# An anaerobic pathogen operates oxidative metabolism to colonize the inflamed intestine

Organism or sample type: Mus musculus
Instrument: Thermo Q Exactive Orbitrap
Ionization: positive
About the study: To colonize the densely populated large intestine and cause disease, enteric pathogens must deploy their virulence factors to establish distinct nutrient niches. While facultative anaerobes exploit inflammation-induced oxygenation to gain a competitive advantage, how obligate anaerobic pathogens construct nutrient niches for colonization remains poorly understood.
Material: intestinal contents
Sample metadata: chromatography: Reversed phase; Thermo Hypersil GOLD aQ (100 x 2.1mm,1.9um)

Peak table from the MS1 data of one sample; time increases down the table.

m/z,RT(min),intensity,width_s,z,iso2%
284.124,3.65,1.1e6,3,1,-
176.071,3.65,8.0e5,4,1,-
187.144,3.65,2.0e6,3,2,-
290.171,3.65,1.2e6,3,1,-
373.281,3.65,8.5e5,3,1,-
167.045,3.67,1.0e6,4,1,-
118.086,3.68,1.9e6,4,-,-
217.064,3.68,1.5e6,4,1,4
189.069,3.68,8.6e5,3,1,6
106.065,3.68,9.1e5,3,1,-
237.123,3.70,1.9e6,4,1,-
228.069,3.71,3.8e6,4,1,5
260.161,3.71,1.7e6,4,1,-
279.134,3.72,1.3e6,4,1,-
118.086,3.73,1.9e6,4,-,-
237.160,3.74,2.9e6,3,1,-
223.108,3.75,9.6e5,3,1,-
295.165,3.77,9.7e5,3,1,-
274.176,3.78,1.0e6,3,1,-
238.094,3.78,3.2e6,3,1,-
307.165,3.79,2.7e6,3,1,-
98.512,3.79,7.9e5,16,-,-
249.127,3.83,1.5e6,3,-,-
307.140,3.86,2.1e6,3,1,-
118.086,3.86,2.0e6,2,-,-
229.155,3.86,1.1e6,1,-,-
523.291,3.86,5.1e6,2,2,-
349.196,3.86,3.8e6,2,3,-
203.139,3.88,6.2e6,4,1,1
118.086,3.89,2.2e6,4,-,-
315.166,3.89,1.2e6,3,1,-
229.155,3.90,7.3e6,4,1,-
233.150,3.90,2.9e6,3,1,-
338.171,3.91,1.7e6,3,1,-
146.060,3.92,5.3e6,3,1,-
295.165,3.92,1.3e6,3,1,-
300.192,3.92,1.0e6,4,1,-
208.061,3.93,2.1e6,4,-,-
230.043,3.93,1.0e6,4,1,-
218.102,3.94,4.4e6,3,1,-
216.102,3.94,1.7e6,3,1,4
265.669,3.94,1.4e6,2,2,-
425.239,3.94,7.5e5,3,1,-
189.124,3.94,4.5e6,2,1,-
118.086,3.94,1.8e6,3,-,-
332.182,3.97,8.8e5,3,1,-
315.166,3.99,1.7e6,3,1,-
247.129,4.01,2.7e6,4,1,-
295.177,4.02,9.4e5,3,1,-
364.190,4.02,7.9e5,3,1,-
118.086,4.03,1.9e6,5,-,-
354.152,4.04,1.7e6,3,1,10
98.512,4.04,7.8e5,4,-,-
409.147,4.06,1.0e6,3,1,-
261.145,4.08,4.9e6,3,1,-
102.092,4.08,1.1e6,4,1,-
243.134,4.08,1.0e6,3,1,-
368.229,4.09,1.8e6,3,1,-
364.223,4.10,1.2e6,3,1,-
255.134,4.10,1.1e6,3,1,-
210.080,4.11,8.6e5,3,1,-
299.124,4.11,1.0e6,3,1,-
98.512,4.12,7.8e5,22,-,-
118.086,4.13,1.8e6,2,-,-
304.150,4.13,1.3e6,3,1,-
430.176,4.14,1.1e6,3,1,5
420.769,4.14,8.9e5,3,2,-
567.300,4.17,7.3e5,3,1,9
257.174,4.18,1.8e6,3,2,-
513.340,4.18,1.6e6,3,1,4
265.145,4.20,8.5e5,3,3,-
397.214,4.21,1.7e6,3,2,-
364.223,4.21,1.6e6,3,1,3
247.129,4.24,7.3e5,3,1,-
222.088,4.25,1.6e6,3,1,2
118.086,4.26,1.8e6,1,-,-
308.197,4.28,3.2e6,3,1,-
270.134,4.28,6.3e6,1,-,-
139.123,4.28,1.0e6,1,1,-
406.209,4.29,1.5e6,3,1,-
325.140,4.29,2.1e6,3,1,-
204.137,4.31,1.0e6,2,2,-
102.092,4.32,1.4e6,4,-,-
387.703,4.34,1.0e6,4,2,-
118.086,4.35,1.8e6,2,-,-
471.227,4.35,1.1e6,3,1,6
206.045,4.37,2.0e6,3,1,-
118.086,4.39,1.8e6,2,-,-
345.213,4.39,1.0e6,3,1,-
204.066,4.39,8.8e5,3,1,-
118.086,4.43,1.7e6,2,-,-
435.297,4.44,1.2e6,3,1,4
253.118,4.45,2.3e6,3,1,-
118.086,4.45,1.7e6,3,-,-
262.841,4.47,7.5e5,3,3,-
298.097,4.48,7.5e6,3,1,4
229.155,4.48,4.6e6,3,1,-
407.193,4.48,1.2e6,2,1,-
317.182,4.48,7.4e5,4,1,-
267.170,4.49,6.4e6,3,1,-
331.198,4.50,9.4e5,3,1,-
337.198,4.51,1.8e6,3,1,-
293.161,4.52,1.0e6,3,1,-
280.129,4.53,1.5e6,3,1,-
98.512,4.53,7.5e5,6,-,-
338.679,4.54,7.4e5,3,2,-
83.061,4.55,7.5e5,6,-,-
260.067,4.56,1.6e6,3,1,-
326.038,4.56,9.1e5,3,1,8
304.187,4.56,1.4e6,3,1,-
682.264,4.56,1.1e6,2,2,-
191.090,4.57,7.5e6,3,1,1
118.086,4.57,1.9e6,7,-,-
188.071,4.58,7.0e6,3,1,1
265.669,4.58,1.0e6,3,2,-
384.177,4.60,1.1e6,3,1,30
302.208,4.60,1.1e6,3,1,-
295.165,4.63,1.7e6,3,1,-
375.188,4.63,7.4e5,4,1,-
509.276,4.64,4.3e6,3,1,5
118.086,4.64,1.9e6,4,-,-
467.250,4.67,9.6e5,2,1,-
346.197,4.67,8.4e5,3,1,7
223.108,4.70,2.3e6,3,1,-
394.711,4.70,1.3e6,2,2,-
118.086,4.71,1.7e6,1,-,-
225.124,4.71,1.4e6,3,1,-
248.092,4.72,2.2e6,3,1,-
325.151,4.72,8.1e5,3,1,-
263.103,4.74,9.4e5,3,-,-
378.206,4.77,7.2e5,3,1,6
437.240,4.78,4.6e6,2,1,3
118.086,4.78,1.7e6,4,-,-
288.192,4.78,1.6e6,3,1,-
314.195,4.79,1.7e6,4,2,-
118.086,4.82,1.8e6,4,-,-
251.103,4.84,7.5e5,3,1,-
237.124,4.84,2.8e6,3,1,-
332.182,4.84,1.0e6,3,1,-
366.166,4.87,9.3e5,3,1,-
229.155,4.87,1.9e6,7,-,-
118.086,4.87,1.8e6,3,-,-
263.143,4.87,1.3e6,3,1,4
267.134,4.87,1.1e6,3,1,-
514.287,4.89,1.0e6,3,1,5
240.123,4.91,8.6e5,3,1,-
281.113,4.91,1.6e6,3,1,-
114.091,4.91,1.1e6,1,-,-
192.069,4.91,1.1e6,3,1,6
305.171,4.92,2.4e6,3,1,2
325.151,4.92,8.9e5,3,1,-
114.091,4.94,2.1e6,3,1,-
245.048,4.94,1.2e6,3,1,5
398.185,4.94,8.7e5,3,2,-
118.086,4.95,1.8e6,5,-,-
183.065,4.95,8.1e5,3,1,-
493.281,4.96,7.7e5,3,1,5
248.092,4.96,2.4e6,4,1,-
384.177,4.98,3.4e6,3,1,2
406.159,4.98,8.2e5,3,1,-
118.086,4.99,1.6e6,2,-,-
295.165,4.99,1.5e6,3,1,6
403.219,5.01,7.2e5,3,1,-
336.228,5.01,1.1e6,3,1,-
295.140,5.03,1.5e6,3,1,-
245.161,5.03,9.3e5,3,1,-
295.129,5.03,1.6e6,3,1,-
467.250,5.06,1.5e6,3,1,4
257.638,5.07,8.6e5,2,2,-
190.050,5.10,1.7e6,3,1,-
314.207,5.10,1.1e6,4,-,-
483.245,5.12,1.1e6,2,1,-
356.709,5.12,9.7e5,3,2,-
213.073,5.13,1.0e6,3,1,-
301.151,5.13,2.2e6,3,1,-
87.044,5.13,1.1e6,3,1,-
362.207,5.14,1.4e6,3,1,-
425.192,5.14,1.0e6,5,-,-
268.118,5.14,8.7e5,3,1,-
344.145,5.15,1.7e6,4,1,-
234.134,5.16,9.3e5,3,1,-
118.086,5.19,1.7e6,10,-,-
336.228,5.20,2.3e6,3,1,-
207.102,5.21,4.1e6,3,1,-
332.182,5.21,9.6e5,3,1,-
265.105,5.21,9.3e5,3,1,-
210.113,5.24,1.6e6,2,1,-
118.086,5.25,1.7e6,2,-,-
231.171,5.25,5.4e6,3,1,1
118.086,5.27,1.6e6,2,-,-
305.171,5.27,9.8e5,3,1,-
325.139,5.28,7.8e5,3,1,-
467.250,5.29,1.5e6,2,1,-
453.234,5.29,7.1e6,3,1,3
118.086,5.30,1.8e6,3,-,-
362.192,5.30,7.2e5,3,1,-
281.150,5.31,3.2e6,3,1,-
263.143,5.31,7.8e5,3,-,-
337.162,5.34,1.7e6,3,1,-
245.161,5.34,1.1e6,3,1,-
225.123,5.36,7.3e5,3,1,-
295.165,5.37,1.5e6,3,1,-
509.775,5.37,8.8e5,2,2,-
319.151,5.38,2.2e6,3,1,5
118.086,5.38,1.6e6,1,-,-
118.086,5.39,1.6e6,1,-,-
89.060,5.39,9.0e5,3,-,-
83.061,5.40,7.7e5,38,1,-
263.139,5.43,4.2e6,2,-,-
315.166,5.44,7.3e5,3,1,-
451.255,5.45,7.6e5,3,1,-
382.245,5.45,7.4e5,3,1,-
118.086,5.46,1.7e6,2,-,-
373.245,5.47,9.9e5,3,1,-
307.697,5.48,2.6e6,3,2,-
118.086,5.48,1.7e6,1,-,-
614.387,5.49,1.2e6,3,1,6
351.228,5.49,9.9e5,3,1,-
349.151,5.51,1.9e6,3,1,3
118.086,5.51,1.6e6,2,-,-
477.235,5.51,7.9e5,2,1,-
344.206,5.51,1.0e6,3,2,-
337.162,5.51,9.6e5,3,1,-
301.151,5.53,1.2e6,4,1,-
435.129,5.53,7.6e5,5,1,-
210.113,5.54,9.9e5,1,-,-
208.061,5.55,1.5e6,3,1,-
210.113,5.56,1.3e6,2,1,-
118.086,5.57,1.9e6,4,-,-
351.219,5.58,9.3e5,3,2,-
265.155,5.60,2.7e6,3,1,-
346.234,5.60,7.8e5,2,1,-
83.061,5.60,7.4e5,4,-,-
447.240,5.61,9.4e5,2,2,-
267.134,5.64,7.4e5,3,1,-
162.055,5.64,1.0e6,1,-,-
285.108,5.65,2.1e6,3,1,-
118.086,5.66,1.8e6,4,-,-
365.138,5.66,9.7e5,3,1,7
163.058,5.66,1.2e6,1,-,-
302.503,5.66,1.2e6,2,3,-
453.251,5.66,9.9e5,2,2,-
387.119,5.66,7.8e5,3,-,-
241.118,5.67,9.6e5,3,1,-
197.129,5.67,9.3e5,3,1,-
536.293,5.68,7.6e6,2,2,-
439.255,5.68,1.7e6,2,1,-
295.129,5.68,1.2e6,3,1,-
190.050,5.69,6.6e6,2,-,-
118.086,5.69,2.1e6,2,-,-
246.016,5.69,1.1e6,4,1,-
118.086,5.70,2.1e6,6,-,-
191.053,5.70,7.6e5,3,-,-
263.142,5.70,1.2e6,3,1,-
83.061,5.71,8.8e5,7,-,-
336.228,5.71,1.2e6,4,1,-
181.050,5.72,2.2e6,1,-,-
236.678,5.73,1.2e6,3,2,-
378.130,5.73,8.3e5,3,1,-
472.349,5.73,7.6e5,3,1,-
181.050,5.74,3.4e6,3,1,-
203.032,5.74,2.4e6,2,1,-
198.076,5.75,2.4e6,3,1,-
330.120,5.75,2.2e6,3,1,-
365.157,5.75,2.0e6,3,1,-
316.223,5.75,9.6e5,3,1,-
130.159,5.76,2.8e6,3,1,-
502.293,5.76,1.0e6,2,2,-
83.061,5.79,7.7e5,4,-,-
118.086,5.82,1.7e6,2,-,-
247.108,5.84,2.7e6,4,1,-
118.086,5.84,1.8e6,2,-,-
279.145,5.87,8.7e5,3,1,4
245.186,5.87,7.8e6,3,1,-
118.086,5.87,1.8e6,2,-,-
353.171,5.88,9.7e5,3,1,-
448.219,5.91,2.7e6,3,1,-
118.086,5.94,1.6e6,4,-,-
258.097,5.95,9.9e5,3,1,-
316.223,5.96,1.0e6,3,1,-
504.735,5.98,1.5e6,9,2,-
467.250,5.99,1.6e6,3,1,4
118.086,5.99,1.6e6,2,-,-
118.086,6.02,1.7e6,2,-,-
295.165,6.02,1.5e6,3,1,-
215.082,6.03,1.9e6,5,-,-
360.213,6.04,8.2e5,3,1,6
287.139,6.04,7.4e5,2,1,-
398.240,6.05,8.6e5,3,1,-
217.097,6.08,1.3e6,3,1,-
383.181,6.09,2.6e6,3,1,2
118.086,6.09,1.7e6,4,-,-
409.216,6.11,2.0e6,3,1,4
263.143,6.14,1.1e6,3,1,5
172.097,6.17,7.3e5,3,1,-
349.151,6.18,9.6e5,3,1,-
483.245,6.19,1.1e6,5,1,5
252.123,6.19,1.4e6,3,1,-
458.265,6.22,1.2e6,3,1,-
118.086,6.23,1.7e6,2,-,-
263.103,6.23,1.9e6,3,1,-
302.208,6.24,1.2e6,3,1,-
288.192,6.24,7.3e5,3,1,-
572.312,6.26,9.2e5,3,2,-
265.155,6.28,3.7e6,3,1,1
393.152,6.29,2.6e6,3,1,-
359.229,6.30,1.8e6,3,1,-
118.086,6.31,1.6e6,2,-,-
474.260,6.33,3.1e6,3,1,4
362.217,6.33,7.6e5,3,1,-
118.086,6.34,1.7e6,1,-,-
671.360,6.36,9.0e5,3,2,-
373.244,6.36,8.7e5,3,1,-
245.186,6.37,2.9e6,3,1,-
118.086,6.37,1.8e6,5,-,-
263.103,6.39,1.2e6,3,1,-
418.706,6.40,9.9e5,3,2,-
511.763,6.40,8.2e5,2,2,-
265.143,6.40,7.6e5,3,1,-
231.113,6.44,1.3e6,3,1,-
345.213,6.44,7.4e5,3,-,-
118.086,6.44,1.8e6,6,-,-
253.658,6.45,8.7e5,2,2,-
493.281,6.47,2.2e6,3,1,5
309.695,6.47,8.5e5,2,2,-
244.154,6.47,1.2e6,3,1,-
227.128,6.48,3.5e6,3,1,-
324.111,6.48,1.3e6,3,1,6
302.207,6.48,7.7e5,3,1,-
239.139,6.51,8.8e5,3,1,-
318.202,6.52,1.2e6,4,1,-
327.170,6.52,1.0e6,3,1,-
288.192,6.52,1.0e6,3,1,-
345.213,6.52,8.3e5,3,1,-
506.309,6.53,1.9e6,3,1,3
346.197,6.53,9.2e5,3,1,-
332.218,6.53,8.1e5,3,1,-
253.658,6.54,3.4e6,3,2,-
319.202,6.54,1.3e6,3,1,-
434.256,6.54,7.3e5,2,2,-
360.213,6.54,1.8e6,3,1,3
118.086,6.54,1.7e6,2,-,-
496.738,6.56,7.6e5,6,2,-
499.328,6.58,2.7e6,3,1,6
229.097,6.58,3.2e6,1,-,-
266.175,6.59,1.2e6,3,1,-
377.146,6.60,7.5e5,3,1,-
229.097,6.60,3.7e6,2,1,1
211.133,6.61,9.7e5,3,1,-
193.122,6.61,8.8e5,3,1,-
245.186,6.61,4.7e6,3,1,-
118.086,6.62,1.8e6,3,-,-
515.319,6.64,2.6e6,3,1,4
378.707,6.64,1.0e6,6,1,-
118.086,6.64,1.6e6,1,-,-
346.176,6.65,1.5e6,3,1,-
118.086,6.66,1.7e6,3,-,-
252.159,6.66,1.0e6,3,1,-
288.192,6.67,8.3e5,3,1,-
472.246,6.68,8.1e5,3,2,-
302.207,6.69,1.7e6,3,1,-
271.173,6.69,7.9e6,4,2,-
248.114,6.70,1.8e6,3,1,6
283.108,6.72,3.3e6,3,1,-
235.111,6.72,2.4e6,1,1,4
456.242,6.72,8.5e5,3,2,-
365.174,6.72,7.9e6,3,1,5
515.191,6.72,7.0e6,3,1,9
229.098,6.72,2.6e6,3,1,6
387.156,6.73,3.5e6,3,1,5
269.090,6.73,2.3e6,4,1,5
118.086,6.73,2.0e6,6,-,-
492.202,6.74,9.0e5,3,-,-
83.061,6.74,8.8e5,37,-,-
246.102,6.74,3.0e6,3,-,-
514.184,6.74,7.8e5,3,-,-
85.085,6.77,1.0e6,7,-,-
225.112,6.77,1.3e6,3,1,-
243.123,6.77,8.5e5,3,1,-
265.105,6.78,7.9e5,3,1,-
260.149,6.78,7.2e5,3,1,-
347.124,6.80,7.2e5,2,1,-
234.149,6.81,1.9e6,3,1,-
506.793,6.81,7.4e5,3,2,-
239.139,6.83,1.1e6,3,1,-
269.175,6.83,1.2e6,3,1,-
346.197,6.83,9.3e5,3,1,-
118.086,6.83,1.7e6,2,-,-
337.176,6.83,1.1e6,3,1,-
211.133,6.87,1.1e6,3,1,-
193.122,6.88,1.2e6,3,1,-
83.061,6.91,9.4e5,15,-,-
282.170,6.92,3.2e6,3,1,-
305.136,6.92,2.3e6,3,1,-
247.133,6.92,1.6e6,3,1,-
529.280,6.92,1.2e6,2,1,6
565.301,6.92,7.8e5,2,1,8
118.086,6.93,1.9e6,4,-,-
315.166,6.94,4.7e6,3,1,-
328.223,6.94,9.3e5,3,1,-
